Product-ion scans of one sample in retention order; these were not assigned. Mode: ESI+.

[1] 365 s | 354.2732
{235.1069, 7}
{209.0541, 12}
{191.0825, 7}
{163.1026, 22}
{139.0370, 7}
{123.0412, 6}
{121.0620, 7}
{119.0324, 10}
{107.0305, 10}
{103.0350, 100}
{89.0144, 8}
{87.9785, 9}
{87.0003, 25}
{79.9815, 7}

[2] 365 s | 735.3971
{735.3975, 100}
{733.6124, 1}
{733.5483, 3}
{647.3473, 2}
{615.4430, 2}
{498.3760, 1}
{495.2616, 1}
{472.3577, 2}
{431.1764, 1}
{329.1434, 1}
{285.8137, 1}
{255.1028, 1}
{197.0539, 3}
{181.0562, 1}

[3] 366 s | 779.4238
{779.4254, 100}
{777.5847, 3}
{691.3779, 1}
{678.4796, 2}
{659.4678, 1}
{607.3892, 2}
{445.2526, 1}
{378.2578, 1}
{253.0831, 2}
{184.0448, 6}
{122.0597, 3}
{118.0844, 2}
{116.1035, 1}
{104.0676, 2}

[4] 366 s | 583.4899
{583.4886, 100}
{581.4706, 2}
{581.2950, 2}
{502.3768, 6}
{501.3739, 17}
{323.1317, 2}
{309.1152, 1}
{293.1585, 2}
{251.1071, 2}
{235.1105, 1}
{223.0800, 1}
{181.0554, 1}
{123.0048, 2}
{122.0591, 2}

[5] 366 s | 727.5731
{727.5739, 100}
{725.6149, 2}
{725.5576, 4}
{725.4391, 2}
{687.4448, 8}
{686.4445, 24}
{685.4381, 40}
{633.4559, 6}
{552.3338, 2}
{385.1745, 1}
{209.0517, 2}
{184.0463, 4}
{181.0553, 2}
{179.0392, 2}

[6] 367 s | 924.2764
{445.1143, 13}
{430.0815, 12}
{429.0815, 31}
{373.0790, 10}
{372.0914, 14}
{371.0905, 40}
{360.0174, 14}
{359.0165, 46}
{357.0558, 21}
{356.0585, 32}
{355.0580, 100}
{299.0461, 40}
{284.9928, 17}
{223.0411, 19}

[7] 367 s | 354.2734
{294.1223, 4}
{203.1164, 5}
{179.0418, 5}
{139.0408, 5}
{123.0439, 7}
{119.0349, 5}
{109.0292, 8}
{107.0315, 4}
{104.0395, 10}
{103.0342, 100}
{97.0222, 6}
{89.0180, 8}
{87.9761, 4}
{86.9980, 13}

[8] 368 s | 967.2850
{429.0820, 45}
{415.0289, 10}
{373.0698, 10}
{371.0907, 32}
{361.0115, 11}
{359.0159, 56}
{357.0558, 21}
{356.0580, 31}
{355.0583, 100}
{299.0451, 39}
{284.9910, 15}
{239.0733, 28}
{225.0225, 13}
{223.0404, 13}

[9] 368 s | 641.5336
{641.5327, 100}
{639.5206, 22}
{639.4376, 31}
{639.3431, 5}
{337.1517, 4}
{323.1282, 3}
{311.1336, 4}
{295.1335, 5}
{237.0869, 3}
{223.0690, 3}
{209.0549, 4}
{181.0559, 4}
{179.0758, 3}
{123.0038, 4}

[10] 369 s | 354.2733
{352.2009, 6}
{294.1346, 6}
{268.1054, 6}
{265.1190, 8}
{235.1123, 6}
{193.0595, 6}
{163.1012, 12}
{137.0241, 6}
{123.0434, 9}
{104.0376, 7}
{103.0343, 100}
{101.0544, 8}
{89.0147, 6}
{86.9999, 13}

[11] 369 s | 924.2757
{445.1129, 12}
{429.0801, 31}
{373.0759, 13}
{372.0921, 13}
{371.0895, 35}
{360.0190, 14}
{359.0163, 46}
{357.0567, 23}
{356.0591, 28}
{355.0571, 100}
{300.0451, 11}
{299.0477, 34}
{284.9908, 26}
{223.0399, 14}

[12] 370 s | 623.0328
{623.0296, 100}
{621.4213, 10}
{558.0117, 14}
{545.3997, 9}
{541.0084, 9}
{540.0024, 59}
{477.9832, 23}
{475.9818, 8}
{455.9764, 5}
{415.9647, 7}
{393.9631, 9}
{331.9422, 6}
{237.0892, 5}
{123.0037, 5}

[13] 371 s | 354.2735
{237.0936, 5}
{209.0534, 8}
{195.0756, 5}
{181.0534, 8}
{179.0778, 6}
{163.1024, 15}
{151.0403, 6}
{137.0611, 6}
{124.0518, 5}
{123.0033, 10}
{103.0350, 100}
{89.0155, 9}
{87.0006, 21}
{58.9982, 6}

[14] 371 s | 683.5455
{683.5443, 100}
{681.4064, 1}
{607.4004, 1}
{551.3200, 1}
{495.2599, 2}
{341.1434, 1}
{323.1351, 1}
{311.1339, 1}
{255.2124, 1}
{253.1191, 1}
{237.0882, 1}
{209.0546, 1}
{197.0542, 1}
{123.0039, 1}

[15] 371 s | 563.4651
{563.4642, 6}
{238.0948, 8}
{237.0909, 63}
{219.0788, 3}
{210.0965, 11}
{209.0927, 100}
{191.0798, 8}
{181.0202, 9}
{153.0223, 10}

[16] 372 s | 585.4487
{585.4476, 100}
{583.4879, 14}
{583.2895, 3}
{541.4327, 5}
{530.3863, 5}
{529.3878, 6}
{283.2664, 3}
{282.2614, 3}
{251.1027, 3}
{223.0695, 3}
{197.0572, 4}
{181.0551, 3}
{137.0226, 5}
{123.0034, 4}

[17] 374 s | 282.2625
{223.1119, 51}
{137.0638, 90}
{135.0801, 48}
{130.0859, 68}
{123.0840, 68}
{123.0416, 80}
{93.0271, 100}
{81.0271, 48}

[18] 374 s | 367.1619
{365.2128, 27}
{365.1842, 42}
{349.1534, 26}
{309.1602, 20}
{307.1357, 33}
{284.2762, 100}
{237.0896, 83}
{235.1081, 28}
{183.0348, 21}
{179.0399, 61}
{149.0247, 19}
{137.0225, 25}
{123.0417, 27}
{123.0055, 51}

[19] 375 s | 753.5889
{753.5878, 100}
{751.5696, 10}
{750.4113, 1}
{369.1798, 1}
{363.1651, 1}
{295.1274, 2}
{281.1197, 1}
{267.1031, 1}
{255.1042, 3}
{211.0711, 1}
{195.0717, 1}
{181.0560, 1}
{179.0816, 1}
{88.0678, 2}

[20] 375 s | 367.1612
{367.1644, 31}
{365.1799, 66}
{309.1448, 26}
{307.1368, 36}
{284.2758, 45}
{237.0901, 63}
{223.0752, 25}
{209.0536, 100}
{199.9443, 31}
{195.0748, 26}
{193.0628, 25}
{179.0758, 41}
{179.0406, 67}
{123.0412, 26}

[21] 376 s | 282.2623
{280.1363, 49}
{196.0862, 50}
{163.1148, 54}
{156.1084, 57}
{149.0998, 57}
{137.0598, 62}
{128.0692, 73}
{123.0411, 100}
{116.0696, 90}
{114.0540, 65}
{100.0322, 79}
{97.0590, 83}
{93.0270, 65}
{81.0271, 98}

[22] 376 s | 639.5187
{639.5182, 100}
{637.4814, 1}
{637.3477, 1}
{559.4111, 1}
{323.1347, 1}
{297.1141, 1}
{295.1392, 1}
{267.1007, 1}
{237.0959, 1}
{223.0686, 1}
{209.0515, 1}
{197.0556, 1}
{179.0387, 1}
{122.0597, 1}

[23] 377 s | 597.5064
{597.5051, 100}
{595.4915, 66}
{595.3745, 5}
{323.1327, 3}
{311.2836, 5}
{311.1354, 3}
{310.2981, 7}
{295.1330, 3}
{237.0863, 4}
{209.0551, 6}
{181.0542, 4}
{124.0500, 21}
{123.0066, 7}
{122.0583, 8}

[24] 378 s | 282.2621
{282.2651, 78}
{220.0374, 41}
{148.9926, 56}
{134.0611, 48}
{130.0883, 46}
{123.0431, 100}
{121.0625, 50}
{111.0789, 54}
{97.0604, 62}
{86.0164, 51}
{83.0416, 50}

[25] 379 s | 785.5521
{785.5477, 100}
{783.5971, 6}
{663.4562, 16}
{650.4158, 15}
{649.4128, 26}
{607.3934, 12}
{551.3240, 11}
{513.2844, 17}
{441.2056, 6}
{339.2801, 8}
{283.2452, 8}
{124.0502, 23}
{123.0637, 6}
{122.0593, 71}

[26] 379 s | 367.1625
{367.1574, 43}
{365.1838, 59}
{284.2754, 78}
{237.0867, 100}
{221.0937, 45}
{209.0545, 42}
{195.0739, 42}
{193.0567, 41}
{165.0206, 43}
{155.0389, 35}
{137.0227, 41}
{123.0435, 33}
{123.0054, 49}
{121.0229, 36}

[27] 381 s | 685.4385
{685.4363, 100}
{683.5513, 3}
{683.4373, 4}
{551.3621, 3}
{550.3591, 6}
{549.3552, 13}
{414.2248, 6}
{413.2256, 24}
{329.1445, 3}
{323.1266, 3}
{311.1281, 2}
{209.0523, 3}
{181.0585, 2}
{123.0040, 3}

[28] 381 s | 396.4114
{396.4109, 100}
{394.3352, 25}
{379.3058, 5}
{357.1352, 8}
{237.0863, 5}
{210.0590, 6}
{209.0521, 7}
{207.0721, 8}
{205.0583, 6}
{193.0551, 8}
{142.9053, 9}
{103.0343, 24}
{101.0552, 6}
{86.9995, 5}

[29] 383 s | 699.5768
{699.5766, 100}
{697.5586, 5}
{696.5764, 1}
{369.1841, 1}
{365.1790, 1}
{351.1748, 1}
{339.1272, 1}
{329.1448, 1}
{323.1346, 1}
{295.1385, 1}
{197.0519, 1}
{179.0371, 1}
{177.0803, 1}
{123.0030, 1}

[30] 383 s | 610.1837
{418.9897, 18}
{357.0564, 21}
{356.0594, 29}
{355.0579, 100}
{301.0433, 10}
{300.0453, 16}
{299.0461, 63}
{285.9952, 10}
{284.9930, 47}
{240.0759, 15}
{239.0733, 58}
{167.0261, 31}
{149.0131, 15}
{91.0143, 11}

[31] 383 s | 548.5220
{546.4080, 8}
{545.4120, 15}
{279.1341, 7}
{209.0523, 8}
{197.0537, 12}
{195.0969, 100}
{195.0708, 12}
{177.0841, 10}
{151.0621, 13}
{137.0236, 9}
{133.0529, 28}
{123.0062, 8}
{89.0153, 26}
{85.0576, 7}

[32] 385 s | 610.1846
{419.9887, 22}
{418.9843, 33}
{373.0683, 17}
{357.0585, 29}
{356.0605, 31}
{355.0588, 100}
{303.0064, 18}
{301.0478, 16}
{300.0452, 15}
{299.0468, 67}
{284.9948, 79}
{240.0749, 19}
{239.0744, 68}
{167.0255, 53}

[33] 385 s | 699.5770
{699.5781, 100}
{697.5626, 22}
{697.3433, 2}
{411.1905, 2}
{381.1811, 3}
{329.1436, 2}
{237.0910, 3}
{221.0901, 2}
{211.0695, 2}
{209.0548, 2}
{195.0735, 3}
{193.0575, 3}
{181.0556, 3}
{137.0217, 3}

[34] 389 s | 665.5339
{665.5337, 100}
{663.5198, 7}
{663.4528, 9}
{608.3934, 9}
{607.3912, 16}
{552.3306, 15}
{551.3271, 27}
{496.2636, 19}
{495.2613, 58}
{439.1938, 17}
{303.2155, 24}
{257.2067, 29}
{137.0228, 10}
{109.0607, 7}

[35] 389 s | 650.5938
{650.5925, 14}
{351.1658, 9}
{323.1345, 8}
{284.1627, 15}
{283.1570, 100}
{239.1297, 9}
{223.0748, 6}
{195.0981, 5}
{179.0393, 8}
{177.0838, 44}
{134.0579, 6}
{133.0513, 84}
{123.0035, 12}
{89.0164, 31}

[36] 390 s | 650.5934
{650.5995, 9}
{647.5586, 5}
{307.1370, 6}
{295.1330, 6}
{284.1636, 6}
{283.1578, 100}
{239.1286, 10}
{195.0963, 9}
{181.0570, 6}
{178.0856, 6}
{177.0833, 30}
{134.0583, 6}
{133.0512, 59}
{89.0171, 22}

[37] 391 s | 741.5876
{741.5891, 100}
{739.6520, 5}
{739.5907, 4}
{738.6213, 4}
{607.3875, 4}
{495.2531, 4}
{425.2057, 4}
{327.1643, 4}
{267.1041, 5}
{265.0852, 3}
{255.1040, 4}
{237.0896, 4}
{209.0518, 6}
{195.0737, 4}

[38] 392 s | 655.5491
{655.5497, 100}
{653.5433, 5}
{653.3444, 1}
{652.5558, 1}
{573.4316, 1}
{339.1339, 1}
{296.1445, 1}
{285.1621, 1}
{253.0830, 1}
{223.0750, 1}
{181.0555, 1}
{177.0606, 1}
{166.0681, 1}
{123.0037, 1}

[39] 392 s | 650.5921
{650.5961, 13}
{648.5347, 14}
{648.3252, 11}
{647.5311, 22}
{573.4254, 32}
{295.1372, 20}
{284.1680, 17}
{283.1585, 85}
{269.2308, 15}
{195.0958, 18}
{177.0834, 50}
{133.0506, 100}
{123.0057, 13}
{89.0164, 53}

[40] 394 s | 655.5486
{655.5496, 84}
{653.5329, 100}
{574.4417, 4}
{573.4319, 11}

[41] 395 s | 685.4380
{685.4382, 100}

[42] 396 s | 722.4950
{686.4418, 22}
{685.4372, 100}
{664.4586, 15}
{663.4559, 29}
{609.3950, 4}
{608.3942, 22}
{607.3914, 52}
{553.3322, 5}
{552.3300, 21}
{551.3263, 60}
{496.2641, 13}
{495.2615, 49}
{439.1962, 9}

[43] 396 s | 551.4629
{551.4637, 100}
{549.3419, 17}
{363.1609, 13}
{349.1950, 7}
{349.1513, 6}
{341.2621, 7}
{267.1042, 6}
{255.1023, 11}
{249.0923, 10}
{234.0971, 8}
{227.0141, 6}
{195.0686, 7}
{127.0422, 6}
{123.0042, 6}

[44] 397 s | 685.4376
{685.4374, 100}

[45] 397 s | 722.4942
{686.4404, 22}
{685.4373, 100}
{664.4585, 15}
{663.4550, 32}
{609.3973, 4}
{608.3943, 21}
{607.3904, 53}
{553.3322, 5}
{552.3293, 22}
{551.3259, 64}
{496.2640, 16}
{495.2611, 56}
{440.2003, 3}
{439.1948, 11}

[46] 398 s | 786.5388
{664.4578, 7}
{663.4547, 15}
{608.3926, 10}
{607.3898, 25}
{552.3297, 9}
{551.3264, 24}
{496.2646, 4}
{495.2616, 19}
{125.0538, 4}
{124.0500, 57}
{123.0621, 12}
{122.0592, 100}

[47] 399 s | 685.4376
{685.4374, 100}

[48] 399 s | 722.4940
{686.4417, 21}
{685.4379, 100}
{664.4599, 17}
{663.4553, 35}
{609.3981, 5}
{608.3945, 23}
{607.3907, 57}
{553.3323, 4}
{552.3296, 22}
{551.3264, 62}
{497.2677, 3}
{496.2648, 17}
{495.2615, 56}
{439.1959, 10}

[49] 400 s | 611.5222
{611.5218, 100}
{609.5067, 2}

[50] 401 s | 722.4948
{686.4418, 23}
{685.4373, 100}
{664.4587, 12}
{663.4549, 27}
{609.3966, 4}
{608.3946, 21}
{607.3910, 51}
{553.3315, 4}
{552.3294, 22}
{551.3260, 63}
{496.2649, 16}
{495.2613, 54}
{440.2000, 3}
{439.1968, 11}

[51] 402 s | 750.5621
{664.4610, 5}
{663.4594, 11}
{607.3921, 12}
{552.3217, 8}
{551.3298, 18}
{496.2598, 5}
{495.2664, 17}
{371.2216, 8}
{327.1861, 5}
{177.0814, 10}
{133.0524, 19}
{89.0727, 9}
{88.0678, 100}
{86.0512, 10}

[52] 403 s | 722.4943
{686.4396, 21}
{685.4371, 100}
{664.4589, 12}
{663.4559, 22}
{609.3975, 4}
{608.3945, 19}
{607.3904, 45}
{553.3306, 3}
{552.3284, 20}
{551.3261, 55}
{496.2654, 17}
{495.2614, 55}
{439.1950, 11}

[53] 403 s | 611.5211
{611.5212, 100}
{609.5067, 52}
{609.3484, 2}
{237.0876, 2}
{123.0048, 2}

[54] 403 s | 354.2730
{295.1330, 6}
{293.1621, 5}
{267.1023, 8}
{227.0601, 5}
{163.1032, 8}
{123.0431, 5}
{119.0333, 9}
{107.0298, 10}
{104.0358, 5}
{103.0345, 100}
{101.0554, 8}
{87.9756, 6}
{87.0002, 10}
{83.0419, 5}

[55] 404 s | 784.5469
{663.4557, 8}
{608.3947, 5}
{607.3896, 12}
{552.3269, 7}
{551.3240, 16}
{495.2624, 9}
{124.0502, 29}
{123.0619, 11}
{122.0592, 100}
{118.0860, 3}

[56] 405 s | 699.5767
{699.5765, 100}
{697.6159, 1}
{697.5635, 1}
{697.4266, 1}
{696.5746, 1}
{369.1795, 1}
{221.0951, 1}
{209.0554, 1}
{196.0830, 1}
{195.0723, 1}
{181.0548, 1}
{137.0227, 1}
{123.0438, 1}
{95.0418, 1}

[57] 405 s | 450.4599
{450.4610, 48}
{369.3825, 25}
{368.3778, 100}

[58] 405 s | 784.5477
{781.6226, 3}
{664.4634, 5}
{663.4555, 6}
{608.3953, 7}
{607.3887, 9}
{552.3267, 6}
{551.3229, 10}
{496.2699, 4}
{495.2609, 10}
{124.0497, 34}
{123.0619, 12}
{122.0593, 100}
{118.0840, 6}

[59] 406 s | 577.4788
{577.4786, 100}
{575.5033, 5}
{575.4158, 19}
{575.2985, 6}
{574.3038, 6}
{329.1397, 6}
{267.0985, 5}
{209.0523, 5}
{197.0614, 5}
{195.0670, 7}
{193.0576, 5}
{181.0597, 5}
{137.0246, 7}
{123.0039, 10}

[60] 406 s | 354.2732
{352.2893, 5}
{267.1057, 6}
{249.0959, 7}
{209.0545, 6}
{179.0401, 6}
{163.1016, 6}
{147.0800, 5}
{107.0292, 6}
{104.0396, 11}
{103.0344, 100}
{101.0545, 7}
{89.0165, 18}
{87.0010, 11}
{83.0411, 8}

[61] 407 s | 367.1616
{367.1585, 42}
{365.1834, 45}
{324.3065, 29}
{309.1469, 33}
{307.1327, 58}
{293.1166, 43}
{284.2721, 46}
{277.1242, 35}
{237.0847, 100}
{223.0746, 42}
{209.0532, 48}
{193.0573, 61}
{179.0397, 98}
{123.0058, 59}

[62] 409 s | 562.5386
{560.5168, 8}
{559.5199, 10}
{310.2995, 5}
{293.1544, 4}
{291.1399, 4}
{196.1011, 15}
{195.0962, 100}
{177.0830, 13}
{151.0639, 19}
{137.0622, 4}
{133.0504, 63}
{123.0052, 8}
{107.0302, 5}
{89.0161, 31}

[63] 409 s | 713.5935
{713.5907, 100}
{711.5808, 4}
{711.3715, 1}
{409.2151, 1}
{385.1700, 1}
{369.1824, 1}
{267.1016, 1}
{237.0862, 1}
{223.0697, 2}
{211.0696, 1}
{197.0507, 1}
{195.0755, 1}
{167.0761, 1}
{133.0505, 1}

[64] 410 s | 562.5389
{560.5122, 4}
{559.5165, 7}
{282.2627, 4}
{211.0655, 4}
{209.0549, 3}
{197.0508, 3}
{196.1021, 5}
{195.0964, 100}
{177.0845, 8}
{151.0670, 8}
{133.0493, 45}
{123.0034, 3}
{107.0302, 4}
{89.0151, 18}

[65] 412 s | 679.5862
{679.5843, 100}
{677.4863, 1}
{677.3658, 2}
{663.4624, 2}
{608.3948, 3}
{607.3973, 4}
{552.3298, 2}
{551.3237, 6}
{496.2653, 2}
{495.2621, 7}
{439.1943, 1}
{295.1374, 1}
{197.0543, 1}
{123.0059, 1}

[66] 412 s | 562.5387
{560.4985, 7}
{559.5127, 10}
{559.3867, 5}
{363.1571, 5}
{283.1011, 5}
{209.0562, 9}
{195.0969, 100}
{181.0579, 7}
{177.0837, 11}
{151.0641, 9}
{133.0505, 38}
{123.0039, 6}
{107.0307, 5}
{89.0168, 21}

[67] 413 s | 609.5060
{609.5063, 100}
{579.9353, 3}
{325.1446, 3}
{323.1637, 3}
{323.1322, 3}
{311.1267, 2}
{309.1502, 4}
{307.1364, 2}
{238.0908, 2}
{235.1105, 3}
{223.0738, 3}
{209.0510, 4}
{197.0516, 4}
{137.0231, 3}

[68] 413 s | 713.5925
{713.5932, 100}
{711.5776, 30}
{710.4848, 3}
{367.1661, 2}
{351.1654, 3}
{295.1353, 2}
{279.1119, 2}
{209.0574, 3}
{197.0515, 2}
{183.0323, 2}
{181.0512, 2}
{179.0762, 2}
{137.0233, 3}
{123.0062, 4}

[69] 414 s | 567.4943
{567.4938, 100}
{565.4775, 20}
{565.2866, 1}
{399.2994, 1}
{310.2935, 1}
{309.3130, 1}
{295.1313, 1}
{282.2687, 1}
{251.1021, 1}
{239.0637, 1}
{223.0687, 1}
{211.0658, 1}
{137.0231, 1}
{123.0020, 1}

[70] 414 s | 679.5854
{679.5847, 100}
{677.4882, 1}
{677.4496, 1}
{677.3569, 2}
{664.4561, 1}
{663.4572, 2}
{607.3932, 4}
{552.3218, 1}
{551.3264, 5}
{496.2634, 2}
{495.2615, 5}
{439.1987, 1}
{311.2811, 1}
{193.0559, 1}

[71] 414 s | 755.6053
{755.6055, 100}
{753.6069, 1}
{753.5042, 1}
{752.6127, 1}
{552.3214, 1}
{515.2566, 1}
{437.2050, 1}
{425.1996, 1}
{397.1733, 1}
{351.1640, 1}
{311.1281, 2}
{284.2475, 2}
{207.0751, 1}
{94.0221, 1}

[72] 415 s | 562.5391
{560.5183, 27}
{559.5167, 33}
{559.4323, 22}
{519.2610, 15}
{293.1227, 14}
{282.2622, 28}
{197.0531, 21}
{196.1002, 17}
{195.0967, 100}
{195.0709, 12}
{181.0552, 17}
{137.0233, 21}
{133.0496, 38}
{89.0143, 20}

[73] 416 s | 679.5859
{679.5863, 100}
{677.4837, 2}
{677.4292, 1}
{677.3616, 2}
{664.4624, 1}
{663.4612, 2}
{608.3932, 3}
{607.3884, 6}
{552.3290, 2}
{551.3250, 7}
{496.2618, 2}
{495.2619, 5}
{235.1073, 1}
{181.0561, 2}

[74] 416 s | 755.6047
{755.6044, 100}
{753.6054, 1}
{753.4241, 1}
{607.3907, 1}
{551.3298, 1}
{325.1484, 1}
{295.1307, 1}
{293.1201, 1}
{284.2536, 1}
{211.0710, 1}
{195.0711, 1}
{137.0226, 1}
{123.0031, 1}
{94.0206, 1}

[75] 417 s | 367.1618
{367.1630, 37}
{365.2155, 29}
{365.1795, 43}
{295.1307, 28}
{279.1440, 30}
{237.0888, 96}
{223.0672, 47}
{209.0514, 58}
{193.0598, 41}
{183.0368, 32}
{181.0564, 38}
{179.0414, 100}
{137.0212, 29}
{123.0029, 49}

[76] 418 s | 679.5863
{679.5854, 100}
{677.4778, 2}
{677.3743, 2}
{663.4572, 3}
{608.3851, 2}
{607.3904, 4}
{552.3326, 2}
{551.3256, 6}
{496.2602, 2}
{495.2607, 6}
{439.1967, 2}
{329.1449, 2}
{255.1016, 1}
{237.0917, 1}

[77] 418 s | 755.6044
{755.6054, 100}
{753.5842, 6}
{753.5056, 3}
{669.5630, 3}
{551.3235, 2}
{427.2289, 2}
{411.1916, 2}
{381.1736, 2}
{377.1858, 2}
{279.1046, 3}
{253.0826, 2}
{237.0924, 2}
{209.0529, 3}
{94.0239, 4}

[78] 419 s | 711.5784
{711.5768, 100}
{709.4785, 2}
{709.3503, 1}
{607.3852, 2}
{552.3340, 1}
{551.3285, 2}
{495.2608, 2}
{393.1815, 1}
{284.2460, 1}
{283.2465, 1}
{283.0978, 1}
{237.0868, 1}
{197.0511, 1}
{123.0040, 1}

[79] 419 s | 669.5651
{669.5657, 100}
{667.5508, 4}
{337.1483, 1}
{329.1412, 1}
{311.1262, 1}
{284.1604, 1}
{283.1578, 1}
{237.0910, 1}
{221.0958, 1}
{181.0570, 1}
{137.0235, 1}
{123.0053, 1}

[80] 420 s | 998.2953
{445.1128, 13}
{430.0806, 16}
{429.0825, 35}
{373.0816, 12}
{372.0919, 14}
{371.0898, 45}
{360.0172, 12}
{359.0160, 38}
{357.0571, 18}
{356.0587, 36}
{355.0581, 100}
{299.0453, 42}
{284.9927, 16}
{223.0404, 19}

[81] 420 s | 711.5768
{711.5762, 100}
{687.4752, 1}
{608.3975, 1}
{552.3265, 2}
{495.2591, 2}
{409.2017, 1}
{345.1383, 1}
{329.1448, 1}
{323.1348, 1}
{251.1045, 1}
{223.0690, 2}
{197.0500, 1}
{181.0555, 1}
{123.0036, 1}

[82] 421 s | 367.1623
{307.1333, 78}
{284.2888, 39}
{251.1050, 56}
{237.0884, 38}
{224.0741, 44}
{209.0497, 72}
{195.0730, 74}
{179.0358, 100}
{137.0225, 55}
{133.0648, 34}
{124.9824, 37}
{123.0445, 46}
{123.0037, 45}
{121.0248, 36}

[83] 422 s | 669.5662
{669.5640, 100}
{667.5511, 20}
{667.3795, 1}
{397.1748, 1}
{329.1420, 1}
{313.1481, 1}
{267.1063, 1}
{251.1063, 1}
{237.0879, 1}
{225.0519, 1}
{223.0695, 1}
{209.0536, 1}
{207.0736, 1}
{137.0217, 1}

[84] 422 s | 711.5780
{711.5767, 100}
{709.6516, 1}
{709.4601, 1}
{607.3932, 2}
{551.3257, 1}
{495.2625, 1}
{351.1717, 1}
{284.2520, 1}
{283.2429, 1}
{223.0741, 1}
{197.0525, 1}
{195.0741, 1}
{181.0555, 1}
{137.0218, 1}

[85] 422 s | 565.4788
{565.4786, 100}
{563.3594, 3}
{323.1311, 2}
{310.2973, 5}
{293.1183, 2}
{282.2598, 2}
{279.0984, 3}
{251.1034, 2}
{237.0876, 3}
{235.1079, 2}
{211.0663, 2}
{207.0752, 2}
{181.0556, 3}
{123.0033, 3}

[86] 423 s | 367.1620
{309.1142, 30}
{295.1334, 36}
{284.2822, 43}
{237.0893, 100}
{209.0528, 64}
{194.0576, 38}
{193.0620, 28}
{181.0544, 31}
{180.0444, 40}
{179.0377, 77}
{165.0217, 35}
{149.1065, 38}
{137.0242, 33}
{123.0050, 70}

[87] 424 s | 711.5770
{711.5784, 100}
{709.4913, 1}
{663.4581, 1}
{607.3943, 1}
{551.3303, 1}
{495.2613, 1}
{255.1009, 1}
{235.0711, 1}
{197.0503, 1}
{195.0741, 1}
{181.0543, 1}
{123.0049, 1}

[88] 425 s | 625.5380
{625.5380, 100}
{624.0318, 2}
{623.5246, 2}
{623.0309, 12}
{622.0284, 31}
{558.0124, 2}
{541.0071, 1}
{540.0039, 4}
{477.9841, 2}
{455.9781, 1}
{413.9677, 1}

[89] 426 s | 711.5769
{711.5759, 100}
{709.6417, 5}
{709.5625, 13}
{709.4778, 6}
{607.3934, 5}
{397.1705, 6}
{381.1795, 7}
{381.1503, 6}
{329.1441, 6}
{295.1363, 5}
{267.1355, 5}
{251.1065, 5}
{237.0826, 5}
{137.0243, 6}

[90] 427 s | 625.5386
{625.5378, 100}
{624.0328, 2}
{623.5242, 2}
{623.0321, 6}
{622.0291, 21}
{558.0140, 1}
{541.0054, 1}
{540.0051, 4}
{477.9870, 1}
{475.9877, 1}
{455.9807, 1}
{413.9669, 1}
{331.9420, 1}

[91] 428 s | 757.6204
{757.6198, 100}
{755.6025, 1}
{755.3687, 1}
{754.6041, 1}
{439.2239, 1}
{403.1848, 1}
{253.0829, 1}
{219.1130, 1}
{209.0566, 1}
{181.0543, 1}
{155.0318, 1}
{137.0241, 1}
{94.0220, 2}

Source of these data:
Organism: Pseudo-nitzschia multistriata
MS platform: impact HD
Extract: methanol; C18 solid phase extraction
Material: culture supernatant (exometabolome)
Study: Pseudo-nitzschia multistriata
Tags: Pseudo-nitzschia, Natural Products, Endometabolome, Exometabolome
